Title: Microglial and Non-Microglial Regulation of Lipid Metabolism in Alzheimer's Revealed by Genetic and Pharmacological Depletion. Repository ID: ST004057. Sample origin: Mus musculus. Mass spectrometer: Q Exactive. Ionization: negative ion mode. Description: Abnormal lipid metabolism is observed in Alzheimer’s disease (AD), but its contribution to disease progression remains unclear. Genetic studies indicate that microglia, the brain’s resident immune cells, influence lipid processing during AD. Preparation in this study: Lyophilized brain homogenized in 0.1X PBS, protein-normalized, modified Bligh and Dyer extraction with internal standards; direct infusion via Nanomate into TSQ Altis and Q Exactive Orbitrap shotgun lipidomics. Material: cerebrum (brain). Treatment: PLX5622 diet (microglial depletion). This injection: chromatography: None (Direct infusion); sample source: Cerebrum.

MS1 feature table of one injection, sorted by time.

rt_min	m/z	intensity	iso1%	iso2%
1.87	691.087	1.3e4	-	-
1.87	702.469	1.3e4	-	-
1.87	777.509	1.1e4	-	-
1.88	728.375	1.2e4	-	-
1.88	887.476	1.2e4	-	-
1.88	643.111	1.0e4	-	-
1.88	729.454	9.6e3	-	-
1.88	644.385	9.5e3	-	-
1.89	740.008	1.5e4	-	-
1.89	785.550	1.1e4	-	-
1.89	722.969	1.1e4	-	-
1.89	712.985	1.1e4	-	-
1.89	796.484	1.0e4	-	-
1.89	797.438	9.4e3	-	-
1.89	856.568	8.6e3	-	-
1.90	678.462	1.6e4	-	-
1.90	771.953	1.2e4	-	-
1.90	781.531	1.2e4	70	-
1.90	624.278	1.1e4	-	-
1.90	552.271	1.0e4	-	-
1.90	609.356	1.0e4	-	-
1.90	746.485	9.6e3	-	-
1.91	834.620	1.2e4	-	-
1.91	567.272	1.1e4	-	-
1.91	776.958	8.5e3	-	-
1.93	897.208	9.1e3	-	-
1.94	789.525	1.5e4	-	-
1.94	855.499	1.4e4	64	-
1.94	798.482	1.3e4	-	-
1.94	682.475	1.0e4	-	-
1.94	856.928	1.2e4	-	-
1.94	902.545	8.3e3	-	-
1.96	712.483	1.2e4	-	-
1.99	740.425	1.8e4	-	-
1.99	701.011	1.4e4	-	-
1.99	823.579	1.1e4	-	-
1.99	724.946	9.8e3	-	-
1.99	659.536	8.9e3	-	-
1.99	696.353	7.8e3	-	-
1.99	666.441	7.2e3	-	-
2.00	624.952	1.4e4	-	-
2.00	715.027	1.1e4	-	-
2.00	893.932	1.1e4	-	-
2.00	771.953	1.1e4	-	-
2.00	604.253	1.0e4	-	-
2.01	728.511	1.4e4	-	-
2.01	821.543	1.2e4	-	-
2.01	875.926	9.9e3	-	-
2.01	977.785	8.9e3	-	-
2.02	714.497	1.2e4	-	-
2.02	779.576	9.8e3	-	-
2.02	610.449	9.4e3	-	-
2.02	653.383	7.1e3	-	-
2.03	633.028	1.5e4	-	-
2.03	808.983	1.3e4	-	-
2.03	908.923	1.2e4	-	-
2.03	600.255	1.1e4	-	-
2.03	571.349	1.1e4	-	-
2.03	695.360	1.0e4	-	-
2.03	625.942	1.0e4	-	-
2.03	837.945	1.0e4	-	-
2.03	856.568	8.7e3	-	-
2.03	615.375	8.5e3	-	-
2.03	603.474	8.2e3	-	-
2.03	613.091	7.6e3	-	-
2.04	716.962	1.7e4	-	-
2.04	761.949	1.7e4	-	-
2.04	790.937	1.5e4	-	-
2.04	670.983	1.5e4	-	-
2.04	777.509	1.3e4	-	-
2.04	686.995	1.3e4	-	-
2.04	725.434	1.3e4	116	-
2.04	828.931	1.3e4	-	-
2.04	918.945	1.2e4	-	-
2.04	860.524	1.2e4	-	-
2.04	728.981	1.1e4	-	-
2.04	742.997	1.0e4	-	-
2.04	870.620	9.6e3	-	-
2.04	680.954	9.2e3	-	-
2.05	858.926	1.2e4	-	-
2.06	603.061	1.0e4	-	-
2.07	792.969	1.0e4	-	-
2.07	842.503	1.0e4	-	-
2.07	710.467	1.5e4	76	-
2.07	897.208	1.2e4	-	-
2.07	900.857	1.2e4	-	-
2.07	762.941	1.2e4	-	-
2.07	605.247	1.0e4	-	-
2.07	641.114	1.0e4	-	-
2.07	874.605	1.0e4	-	-
2.07	625.293	1.0e4	-	-
2.08	861.593	1.3e4	-	-
2.08	645.386	1.1e4	-	-
2.08	624.299	1.0e4	-	-
2.08	693.084	1.0e4	-	-
2.08	712.484	1.0e4	-	-
2.09	668.986	1.8e4	-	-
2.09	779.576	1.8e4	-	-
2.09	739.169	1.8e4	-	-
2.09	784.484	1.8e4	-	-
2.09	786.563	1.7e4	-	-
2.09	834.485	1.7e4	-	-
2.09	830.532	1.6e4	-	-
2.09	818.530	1.5e4	-	-
2.09	743.540	1.5e4	-	-
2.09	739.064	1.5e4	-	-
2.09	843.592	1.4e4	-	-
2.09	773.025	1.4e4	-	-
2.09	740.009	1.3e4	-	-
2.09	836.576	1.3e4	-	-
2.09	741.061	1.3e4	-	-
2.09	572.498	1.3e4	-	-
2.09	617.076	1.2e4	-	-
2.09	675.485	1.2e4	-	-
2.09	639.297	1.2e4	-	-
2.09	746.486	1.1e4	-	-
2.09	755.077	9.4e3	-	-
2.09	624.278	9.2e3	-	-
2.12	902.951	1.2e4	-	-
2.12	725.434	1.2e4	-	-
2.12	711.474	1.2e4	-	-
2.13	745.556	1.8e4	-	-
2.13	552.271	1.5e4	-	-
2.13	876.584	1.5e4	-	-
2.13	822.540	1.5e4	-	-
2.14	709.941	1.7e4	-	-
2.14	918.945	1.3e4	-	-
2.14	613.091	9.8e3	-	-
2.14	856.568	9.5e3	-	-
2.15	862.553	1.2e4	-	-
2.15	810.980	1.0e4	-	-
2.15	771.429	9.6e3	-	-
2.16	789.476	9.2e3	-	-
2.17	691.087	1.7e4	-	-
2.17	637.022	1.6e4	-	-
2.17	808.568	1.5e4	-	-
2.17	759.978	1.3e4	-	-
2.17	975.830	1.3e4	-	-
2.17	892.531	1.2e4	-	-
2.18	580.961	1.3e4	-	-
2.18	714.965	1.2e4	-	-
2.18	702.469	1.2e4	-	-
2.18	580.279	1.1e4	-	-
2.18	818.951	9.7e3	-	-
2.18	893.932	8.8e3	-	-
2.19	936.838	1.7e4	-	-
2.19	830.589	1.3e4	-	-
2.19	737.067	1.3e4	-	-
2.19	693.084	1.1e4	-	-
2.19	786.562	1.1e4	-	-
2.19	784.505	8.7e3	-	-
2.19	756.934	8.6e3	-	-
2.20	604.253	1.1e4	-	-
2.21	631.505	1.0e4	-	-
2.21	686.995	9.4e3	-	-
2.21	667.050	7.4e3	-	-
2.21	672.980	6.4e3	-	-
2.22	689.090	1.1e4	-	-
2.22	822.999	9.6e3	-	-
2.22	789.525	8.9e3	-	-
2.22	801.056	8.8e3	-	-
2.23	723.052	1.0e4	-	-
2.23	641.114	8.3e3	-	-
2.26	705.103	8.9e3	-	-
2.26	697.408	6.8e3	-	-
2.26	785.044	6.8e3	-	-
2.27	675.075	1.4e4	-	-
2.27	773.025	1.2e4	-	-
2.27	721.281	1.0e4	-	-
2.27	789.037	9.5e3	-	-
2.27	777.019	8.4e3	-	-
2.27	944.802	7.4e3	-	-
2.27	796.965	6.9e3	-	-
2.27	629.489	6.7e3	-	-
2.28	681.354	1.7e4	-	-
2.28	794.967	1.1e4	-	-
2.28	603.061	9.9e3	-	-
2.28	792.357	7.7e3	-	-
2.28	898.210	6.7e3	-	-
2.28	586.862	5.5e3	-	-
2.28	834.619	1.8e4	-	-
2.28	695.360	1.5e4	-	-
2.28	712.369	1.5e4	-	-
2.28	775.022	1.5e4	-	-
2.28	844.641	1.4e4	-	-
2.28	640.263	1.4e4	-	-
2.28	591.182	1.3e4	-	-
2.28	820.560	1.3e4	-	-
2.28	842.544	1.2e4	-	-
2.28	696.353	1.2e4	-	-
2.28	782.489	1.2e4	-	-
2.28	742.380	1.1e4	-	-
2.28	766.568	1.1e4	-	-
2.28	625.292	1.1e4	-	-
2.28	692.529	9.8e3	-	-
2.28	653.034	9.7e3	-	-
2.28	771.429	9.1e3	-	-
2.28	589.185	8.6e3	-	-
2.28	923.452	8.4e3	-	-
2.28	862.651	8.2e3	-	-
